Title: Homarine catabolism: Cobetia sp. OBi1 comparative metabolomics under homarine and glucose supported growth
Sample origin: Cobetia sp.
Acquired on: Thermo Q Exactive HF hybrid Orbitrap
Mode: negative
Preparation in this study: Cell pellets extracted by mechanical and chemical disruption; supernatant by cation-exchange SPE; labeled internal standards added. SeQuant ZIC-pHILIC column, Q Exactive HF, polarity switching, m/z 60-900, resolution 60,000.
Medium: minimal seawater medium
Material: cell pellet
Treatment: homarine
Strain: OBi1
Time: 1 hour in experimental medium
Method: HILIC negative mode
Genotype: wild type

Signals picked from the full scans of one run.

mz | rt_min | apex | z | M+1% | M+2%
210.078 | 3.53 | 5.9e4 | - | - | -
117.045 | 3.53 | 5.4e4 | - | - | -
142.040 | 3.53 | 4.8e4 | - | - | -
148.062 | 3.53 | 4.2e4 | - | - | -
93.045 | 3.53 | 4.2e4 | - | - | -
196.062 | 3.53 | 4.2e4 | - | - | -
112.003 | 3.53 | 3.9e4 | - | - | -
63.961 | 3.53 | 3.1e4 | - | - | -
110.975 | 3.54 | 1.7e5 | - | - | -
113.023 | 3.54 | 7.6e4 | - | - | -
128.009 | 3.56 | 8.3e4 | - | - | -
176.929 | 3.56 | 3.2e4 | - | - | -
168.066 | 3.58 | 6.9e4 | - | - | -
172.007 | 3.59 | 3.2e4 | - | - | -
76.987 | 3.61 | 2.3e5 | - | - | -
86.060 | 3.61 | 1.9e5 | - | - | -
65.997 | 3.61 | 1.1e5 | - | - | -
74.024 | 3.61 | 8.3e4 | - | - | -
212.130 | 3.61 | 5.1e4 | - | - | -
312.173 | 3.61 | 4.0e4 | - | - | -
103.998 | 3.61 | 3.7e4 | - | - | -
326.188 | 3.61 | 3.6e4 | - | - | -
82.953 | 3.61 | 3.4e4 | - | - | -
227.453 | 3.61 | 3.3e4 | - | - | -
474.287 | 3.61 | 3.2e4 | - | - | -
198.954 | 3.63 | 3.4e4 | - | - | -
114.055 | 3.66 | 1.9e5 | - | - | -
113.043 | 3.66 | 4.1e4 | - | - | -
88.011 | 3.66 | 2.9e4 | - | - | -
332.012 | 3.68 | 1.2e5 | - | - | -
61.027 | 3.68 | 4.1e4 | - | - | -
185.154 | 3.68 | 3.1e4 | - | - | -
132.867 | 3.68 | 3.0e4 | - | - | -
171.102 | 3.68 | 2.6e4 | - | - | -
134.046 | 3.70 | 9.0e4 | - | - | -
125.899 | 3.70 | 5.9e4 | - | - | -
118.040 | 3.71 | 2.6e5 | - | - | -
157.051 | 3.71 | 2.4e5 | - | - | -
150.067 | 3.71 | 2.4e5 | - | - | -
159.067 | 3.71 | 2.3e5 | - | - | -
171.067 | 3.71 | 2.2e5 | - | - | -
186.078 | 3.71 | 2.1e5 | - | - | -
177.078 | 3.71 | 2.0e5 | - | - | -
107.024 | 3.71 | 1.8e5 | - | - | -
138.066 | 3.71 | 1.7e5 | - | - | -
96.056 | 3.71 | 1.6e5 | - | - | -
161.083 | 3.71 | 1.1e5 | - | - | -
189.078 | 3.71 | 1.1e5 | - | - | -
202.073 | 3.71 | 1.0e5 | - | - | -
94.029 | 3.71 | 7.9e4 | - | - | -
184.062 | 3.71 | 7.6e4 | - | - | -
185.083 | 3.71 | 7.3e4 | - | - | -
146.035 | 3.71 | 7.2e4 | - | - | -
174.078 | 3.71 | 7.0e4 | - | - | -
183.067 | 3.71 | 6.1e4 | - | - | -
122.071 | 3.71 | 5.2e4 | - | - | -
164.082 | 3.71 | 5.1e4 | - | - | -
84.044 | 3.71 | 4.7e4 | - | - | -
84.027 | 3.71 | 4.4e4 | - | - | -
85.040 | 3.71 | 3.6e4 | - | - | -
115.050 | 3.71 | 3.4e4 | - | - | -
239.106 | 3.71 | 3.2e4 | - | - | -
188.002 | 3.71 | 2.6e4 | - | - | -
108.019 | 3.73 | 1.4e5 | - | - | -
188.093 | 3.73 | 6.5e4 | - | - | -
66.009 | 3.75 | 2.7e5 | - | - | -
131.035 | 3.75 | 2.7e5 | - | - | -
134.035 | 3.75 | 2.6e5 | - | - | -
81.045 | 3.75 | 2.6e5 | - | - | -
122.035 | 3.75 | 2.6e5 | - | - | -
95.024 | 3.75 | 2.3e5 | - | - | -
147.067 | 3.75 | 2.2e5 | - | - | -
149.046 | 3.75 | 1.6e5 | - | - | -
108.056 | 3.75 | 1.5e5 | - | - | -
90.009 | 3.75 | 1.5e5 | - | - | -
134.072 | 3.75 | 1.3e5 | - | - | -
175.062 | 3.75 | 1.3e5 | - | - | -
135.067 | 3.75 | 1.3e5 | - | - | -
160.062 | 3.75 | 9.4e4 | - | - | -
161.046 | 3.75 | 8.9e4 | - | - | -
198.078 | 3.75 | 8.7e4 | - | - | -
190.073 | 3.75 | 7.8e4 | - | - | -
200.094 | 3.75 | 7.4e4 | - | - | -
179.056 | 3.75 | 7.4e4 | - | - | -
98.035 | 3.75 | 7.3e4 | - | - | -
84.019 | 3.75 | 7.3e4 | - | - | -
139.051 | 3.75 | 6.9e4 | - | - | -
165.078 | 3.75 | 6.7e4 | - | - | -
152.046 | 3.75 | 6.6e4 | - | - | -
216.089 | 3.75 | 6.6e4 | - | - | -
123.067 | 3.75 | 6.5e4 | - | - | -
173.046 | 3.75 | 6.0e4 | - | - | -
135.030 | 3.75 | 6.0e4 | - | - | -
120.019 | 3.75 | 6.0e4 | - | - | -
135.056 | 3.75 | 5.9e4 | - | - | -
164.046 | 3.75 | 5.7e4 | - | - | -
140.046 | 3.75 | 5.6e4 | - | - | -
127.050 | 3.75 | 5.6e4 | - | - | -
148.062 | 3.75 | 5.6e4 | - | - | -
119.024 | 3.75 | 5.6e4 | - | - | -
133.040 | 3.75 | 5.5e4 | - | - | -
123.019 | 3.75 | 5.4e4 | - | - | -
191.094 | 3.75 | 5.1e4 | - | - | -
138.030 | 3.75 | 4.9e4 | - | - | -
201.078 | 3.75 | 4.6e4 | - | - | -
151.062 | 3.75 | 4.5e4 | - | - | -
188.057 | 3.75 | 4.0e4 | - | - | -
191.057 | 3.75 | 4.0e4 | - | - | -
203.093 | 3.75 | 4.0e4 | - | - | -
150.030 | 3.75 | 3.9e4 | - | - | -
176.082 | 3.75 | 3.5e4 | - | - | -
105.045 | 3.76 | 2.5e5 | - | - | -
140.010 | 3.76 | 7.2e4 | - | - | -
98.955 | 3.76 | 2.9e4 | - | - | -
162.067 | 3.78 | 1.3e5 | - | - | -
194.076 | 3.78 | 8.4e4 | - | - | -
210.079 | 3.78 | 3.4e4 | - | - | -
179.034 | 3.78 | 2.7e4 | - | - | -
248.582 | 3.78 | 2.6e4 | - | - | -
274.094 | 3.80 | 8.1e4 | - | - | -
336.899 | 3.80 | 7.9e4 | - | - | -
370.869 | 3.80 | 3.1e4 | - | - | -
63.991 | 3.80 | 3.0e4 | - | - | -
396.866 | 3.80 | 2.8e4 | - | - | -
134.972 | 3.81 | 4.0e4 | - | - | -
145.013 | 3.81 | 3.1e4 | - | - | -
337.331 | 3.81 | 2.6e4 | - | - | -
115.039 | 3.83 | 1.4e5 | - | - | -
106.980 | 3.83 | 4.2e4 | - | - | -
93.017 | 3.83 | 2.8e4 | - | - | -
156.943 | 3.85 | 4.8e4 | - | - | -
94.996 | 3.85 | 4.1e4 | - | - | -
94.963 | 3.87 | 3.7e4 | - | - | -
297.153 | 3.88 | 6.3e4 | - | - | -
113.032 | 3.88 | 4.0e4 | - | - | -
298.914 | 3.88 | 3.1e4 | - | - | -
272.884 | 3.90 | 3.6e4 | - | - | -
312.899 | 3.92 | 3.1e4 | - | - | -
131.070 | 3.93 | 3.8e4 | - | - | -
276.932 | 3.93 | 3.5e4 | - | - | -
474.843 | 3.93 | 3.3e4 | - | - | -
160.949 | 3.93 | 3.0e4 | - | - | -
140.985 | 3.95 | 7.8e4 | - | - | -
242.052 | 3.95 | 5.5e4 | - | - | -
363.000 | 3.95 | 3.7e4 | - | - | -
143.045 | 3.95 | 3.1e4 | - | - | -
234.921 | 3.95 | 2.7e4 | - | - | -
61.002 | 3.97 | 8.9e4 | - | - | -
152.035 | 3.97 | 3.0e4 | - | - | -
76.987 | 3.99 | 1.2e5 | - | - | -
155.045 | 3.99 | 8.7e4 | - | - | -
108.056 | 3.99 | 6.9e4 | - | - | -
145.051 | 4.00 | 2.5e5 | - | - | -
121.051 | 4.00 | 1.8e5 | - | - | -
136.051 | 4.00 | 1.8e5 | - | - | -
163.062 | 4.00 | 1.3e5 | - | - | -
138.066 | 4.00 | 1.3e5 | - | - | -
159.067 | 4.00 | 1.0e5 | - | - | -
157.051 | 4.00 | 8.1e4 | - | - | -
107.037 | 4.00 | 4.5e4 | - | - | -
164.046 | 4.00 | 3.3e4 | - | - | -
257.240 | 4.00 | 3.1e4 | - | - | -
146.035 | 4.00 | 2.9e4 | - | - | -
139.975 | 4.02 | 2.7e4 | - | - | -
286.912 | 4.02 | 2.6e4 | - | - | -
102.027 | 4.04 | 3.1e4 | - | - | -
165.019 | 4.07 | 3.5e4 | - | - | -
132.012 | 4.09 | 4.2e4 | - | - | -
212.017 | 4.11 | 4.2e4 | - | - | -
61.017 | 4.11 | 3.7e4 | - | - | -
110.939 | 4.12 | 2.7e4 | - | - | -
84.019 | 4.14 | 4.6e4 | - | - | -
110.043 | 4.14 | 3.6e4 | - | - | -
163.062 | 4.17 | 1.5e5 | - | - | -
146.072 | 4.17 | 7.0e4 | - | - | -
138.066 | 4.17 | 6.8e4 | - | - | -
135.067 | 4.17 | 5.0e4 | - | - | -
378.848 | 4.19 | 1.8e5 | - | - | -
306.969 | 4.19 | 7.4e4 | - | - | -
445.642 | 4.21 | 1.5e5 | - | - | -
301.870 | 4.21 | 8.9e4 | - | - | -
394.002 | 4.21 | 7.6e4 | - | - | -
107.037 | 4.22 | 4.3e4 | - | - | -
91.021 | 4.26 | 1.5e5 | - | - | -
63.999 | 4.26 | 1.3e5 | - | - | -
77.968 | 4.26 | 1.0e5 | - | - | -
61.017 | 4.27 | 1.2e5 | - | - | -
440.806 | 4.27 | 1.2e5 | - | - | -
658.811 | 4.29 | 1.4e5 | - | - | -
227.830 | 4.29 | 8.8e4 | - | - | -
68.013 | 4.31 | 2.1e5 | - | - | -
472.846 | 4.32 | 1.3e5 | - | - | -
339.200 | 4.32 | 1.1e5 | - | - | -
96.969 | 4.32 | 8.5e4 | - | - | -
648.222 | 4.34 | 2.6e5 | - | - | -
337.741 | 4.34 | 2.4e5 | - | - | -
142.899 | 4.34 | 1.4e5 | - | - | -
217.836 | 4.36 | 2.7e5 | - | - | -
61.998 | 4.36 | 2.4e5 | - | - | -
80.011 | 4.36 | 1.4e5 | - | - | -
227.449 | 4.38 | 1.6e5 | - | - | -
670.812 | 4.38 | 1.6e5 | 1 | 54 | -
364.902 | 4.38 | 1.3e5 | - | - | -
61.036 | 4.38 | 1.3e5 | - | - | -
499.838 | 4.38 | 8.1e4 | - | - | -
448.650 | 4.39 | 1.5e5 | - | - | -
167.057 | 4.39 | 1.3e5 | - | - | -
473.283 | 4.39 | 8.4e4 | - | - | -
298.807 | 4.41 | 2.4e5 | - | - | -
227.445 | 4.41 | 2.2e5 | - | - | -
510.836 | 4.41 | 1.6e5 | - | - | -
311.169 | 4.41 | 1.5e5 | - | - | -
154.087 | 4.41 | 1.5e5 | - | - | -
213.074 | 4.42 | 2.4e5 | - | - | -
77.968 | 4.42 | 1.2e5 | - | - | -
112.014 | 4.44 | 1.4e5 | - | - | -
61.027 | 4.44 | 1.2e5 | - | - | -
485.841 | 4.46 | 2.5e5 | - | - | -
126.979 | 4.46 | 1.5e5 | - | - | -
249.970 | 4.46 | 1.0e5 | - | - | -
438.808 | 4.48 | 2.4e5 | - | - | -
141.001 | 4.48 | 1.9e5 | - | - | -
61.009 | 4.48 | 8.1e4 | - | - | -
253.810 | 4.49 | 2.6e5 | - | - | -
99.019 | 4.49 | 2.3e5 | - | - | -
160.910 | 4.49 | 2.2e5 | - | - | -
645.816 | 4.49 | 1.7e5 | - | - | -
140.993 | 4.49 | 1.2e5 | - | - | -
82.960 | 4.49 | 1.1e5 | - | - | -
96.984 | 4.51 | 2.0e5 | - | - | -
227.202 | 4.51 | 1.4e5 | - | - | -
235.122 | 4.52 | 1.6e5 | - | - | -
199.170 | 4.52 | 1.5e5 | - | - | -
328.910 | 4.52 | 1.1e5 | - | - | -
61.004 | 4.52 | 9.0e4 | - | - | -
117.018 | 4.52 | 8.1e4 | - | - | -
214.081 | 4.54 | 2.1e5 | - | - | -
63.999 | 4.54 | 1.3e5 | - | - | -
136.051 | 4.56 | 2.4e5 | - | - | -
159.067 | 4.56 | 2.0e5 | - | - | -
172.062 | 4.56 | 1.6e5 | - | - | -
248.080 | 4.56 | 1.3e5 | - | - | -
134.035 | 4.57 | 1.8e5 | - | - | -
112.985 | 4.57 | 8.6e4 | - | - | -
178.081 | 4.59 | 2.4e5 | - | - | -
440.806 | 4.59 | 1.3e5 | - | - | -
228.070 | 4.59 | 8.9e4 | - | - | -
212.017 | 4.61 | 4.9e4 | - | - | -
74.024 | 4.63 | 8.8e4 | - | - | -
61.998 | 4.64 | 1.9e5 | - | - | -
349.875 | 4.64 | 8.8e4 | - | - | -
312.096 | 4.64 | 7.4e4 | - | - | -
129.091 | 4.64 | 6.5e4 | - | - | -
143.107 | 4.66 | 1.3e5 | - | - | -
100.039 | 4.66 | 9.6e4 | - | - | -
94.996 | 4.66 | 4.7e4 | - | - | -
65.997 | 4.67 | 1.2e5 | - | - | -
339.200 | 4.67 | 8.4e4 | - | - | -
297.153 | 4.69 | 6.1e4 | - | - | -
283.638 | 4.69 | 6.1e4 | - | - | -
283.630 | 4.69 | 4.9e4 | - | - | -
135.097 | 4.71 | 1.7e5 | - | - | -
137.035 | 4.71 | 6.3e4 | - | - | -
163.062 | 4.72 | 2.6e5 | - | - | -
95.024 | 4.72 | 2.6e5 | - | - | -
124.051 | 4.72 | 2.5e5 | - | - | -
66.009 | 4.72 | 2.4e5 | - | - | -
186.078 | 4.72 | 2.1e5 | - | - | -
97.040 | 4.72 | 2.0e5 | - | - | -
122.035 | 4.72 | 1.9e5 | - | - | -
107.024 | 4.72 | 1.8e5 | - | - | -
96.056 | 4.72 | 1.7e5 | - | - | -
138.066 | 4.72 | 1.6e5 | - | - | -
134.072 | 4.72 | 1.5e5 | - | - | -
69.008 | 4.72 | 1.4e5 | - | - | -
146.072 | 4.72 | 1.3e5 | - | - | -
67.029 | 4.72 | 1.1e5 | - | - | -
165.078 | 4.72 | 8.7e4 | - | - | -
104.025 | 4.72 | 8.3e4 | - | - | -
158.046 | 4.72 | 6.8e4 | - | - | -
445.642 | 4.74 | 1.9e5 | - | - | -
167.057 | 4.74 | 9.2e4 | - | - | -
301.870 | 4.74 | 7.8e4 | - | - | -
306.969 | 4.74 | 7.8e4 | - | - | -
378.848 | 4.76 | 1.6e5 | - | - | -
144.056 | 4.76 | 1.3e5 | - | - | -
93.008 | 4.76 | 1.1e5 | - | - | -
125.035 | 4.76 | 9.3e4 | - | - | -
115.003 | 4.76 | 5.9e4 | - | - | -
350.073 | 4.76 | 4.8e4 | - | - | -
211.882 | 4.76 | 4.5e4 | - | - | -
404.034 | 4.76 | 4.3e4 | - | - | -
212.874 | 4.76 | 3.3e4 | - | - | -
398.987 | 4.77 | 8.1e4 | - | - | -
171.067 | 4.79 | 2.8e5 | - | - | -
118.040 | 4.79 | 2.6e5 | - | - | -
157.051 | 4.79 | 2.4e5 | - | - | -
336.328 | 4.79 | 9.0e4 | - | - | -
61.027 | 4.80 | 5.5e4 | - | - | -
281.249 | 4.80 | 4.1e4 | - | - | -
95.984 | 4.80 | 3.6e4 | - | - | -
302.867 | 4.80 | 3.0e4 | - | - | -
129.055 | 4.82 | 4.6e4 | - | - | -
135.044 | 4.84 | 1.6e5 | - | - | -
129.030 | 4.84 | 2.8e4 | - | - | -
329.085 | 4.85 | 3.9e4 | - | - | -
414.876 | 4.85 | 3.2e4 | - | - | -
93.000 | 4.87 | 2.5e5 | - | - | -
105.935 | 4.88 | 3.3e4 | - | - | -
103.020 | 4.88 | 2.8e4 | - | - | -
197.042 | 4.93 | 1.2e5 | - | - | -
185.082 | 4.93 | 5.0e4 | - | - | -
208.934 | 4.93 | 4.3e4 | - | - | -
176.929 | 4.93 | 2.6e4 | - | - | -
219.107 | 4.95 | 4.0e4 | - | - | -
80.916 | 4.95 | 2.8e4 | - | - | -
164.071 | 4.97 | 2.1e5 | 1 | 12 | -
336.899 | 4.97 | 5.3e4 | - | - | -
258.921 | 4.97 | 4.7e4 | - | - | -
99.044 | 4.97 | 2.9e4 | - | - | -
194.940 | 4.98 | 1.5e5 | - | - | -
155.946 | 4.98 | 5.9e4 | - | - | -
117.928 | 4.98 | 5.0e4 | - | - | -
366.035 | 4.98 | 2.8e4 | - | - | -
232.925 | 5.00 | 1.3e5 | - | - | -
194.906 | 5.00 | 1.1e5 | - | - | -
174.954 | 5.00 | 9.9e4 | - | - | -
313.931 | 5.00 | 6.0e4 | - | - | -
292.892 | 5.00 | 5.9e4 | - | - | -
220.998 | 5.00 | 3.5e4 | - | - | -
68.013 | 5.02 | 2.4e5 | - | - | -
76.987 | 5.02 | 2.1e5 | - | - | -
99.019 | 5.02 | 1.8e5 | - | - | -
163.062 | 5.02 | 1.6e5 | - | - | -
186.078 | 5.02 | 1.0e5 | - | - | -
69.008 | 5.02 | 1.0e5 | - | - | -
108.019 | 5.02 | 9.6e4 | - | - | -
104.024 | 5.02 | 5.6e4 | - | - | -
165.078 | 5.02 | 4.3e4 | - | - | -
190.073 | 5.02 | 3.9e4 | - | - | -
216.089 | 5.02 | 3.7e4 | - | - | -
156.943 | 5.02 | 3.7e4 | - | - | -
136.051 | 5.03 | 2.3e5 | - | - | -
110.035 | 5.03 | 2.0e5 | - | - | -
121.051 | 5.03 | 1.8e5 | - | - | -
124.051 | 5.03 | 1.7e5 | - | - | -
148.051 | 5.03 | 1.6e5 | - | - | -
66.009 | 5.03 | 1.5e5 | - | - | -
147.067 | 5.03 | 1.2e5 | - | - | -
149.046 | 5.03 | 7.4e4 | - | - | -
128.009 | 5.03 | 6.6e4 | - | - | -
161.083 | 5.03 | 5.2e4 | - | - | -
98.035 | 5.03 | 4.8e4 | - | - | -
148.062 | 5.03 | 3.9e4 | - | - | -
152.046 | 5.03 | 3.9e4 | - | - | -
242.052 | 5.03 | 3.4e4 | - | - | -
139.051 | 5.03 | 3.1e4 | - | - | -
119.024 | 5.03 | 3.1e4 | - | - | -
116.034 | 5.03 | 2.9e4 | - | - | -
135.030 | 5.03 | 2.6e4 | - | - | -
103.998 | 5.05 | 3.4e4 | - | - | -
235.954 | 5.06 | 1.2e5 | - | - | -
120.019 | 5.06 | 3.5e4 | - | - | -
173.957 | 5.08 | 1.5e5 | 1 | 22 | -
84.027 | 5.08 | 4.6e4 | - | - | -
115.014 | 5.08 | 3.9e4 | - | - | -
334.027 | 5.08 | 3.7e4 | - | - | -
112.039 | 5.08 | 3.5e4 | - | - | -
224.803 | 5.08 | 3.4e4 | - | - | -
173.046 | 5.08 | 3.3e4 | - | - | -
94.040 | 5.08 | 3.2e4 | - | - | -
202.073 | 5.08 | 3.1e4 | - | - | -
123.019 | 5.08 | 2.7e4 | - | - | -
310.902 | 5.10 | 1.2e5 | - | - | -
141.000 | 5.10 | 1.1e5 | - | - | -
126.055 | 5.10 | 5.2e4 | - | - | -
68.024 | 5.10 | 4.0e4 | - | - | -
120.031 | 5.10 | 3.0e4 | - | - | -
301.870 | 5.10 | 3.0e4 | - | - | -
285.271 | 5.10 | 2.7e4 | - | - | -
340.204 | 5.10 | 2.7e4 | - | - | -
172.121 | 5.11 | 7.1e4 | - | - | -
212.132 | 5.11 | 4.7e4 | - | - | -
164.035 | 5.11 | 3.9e4 | - | - | -
265.158 | 5.11 | 3.8e4 | - | - | -
138.030 | 5.11 | 2.9e4 | - | - | -
149.076 | 5.13 | 9.1e4 | - | - | -
61.002 | 5.13 | 7.8e4 | - | - | -
93.020 | 5.13 | 5.2e4 | - | - | -
101.035 | 5.13 | 3.2e4 | - | - | -
94.962 | 5.14 | 4.4e4 | - | - | -
158.016 | 5.14 | 3.5e4 | - | - | -
110.024 | 5.16 | 3.1e4 | - | - | -
185.154 | 5.16 | 3.1e4 | - | - | -
61.010 | 5.16 | 3.0e4 | - | - | -
61.027 | 5.17 | 3.9e4 | - | - | -
61.017 | 5.19 | 5.4e4 | - | - | -
171.102 | 5.19 | 3.6e4 | - | - | -
276.932 | 5.19 | 3.3e4 | - | - | -
170.996 | 5.20 | 4.4e4 | - | - | -
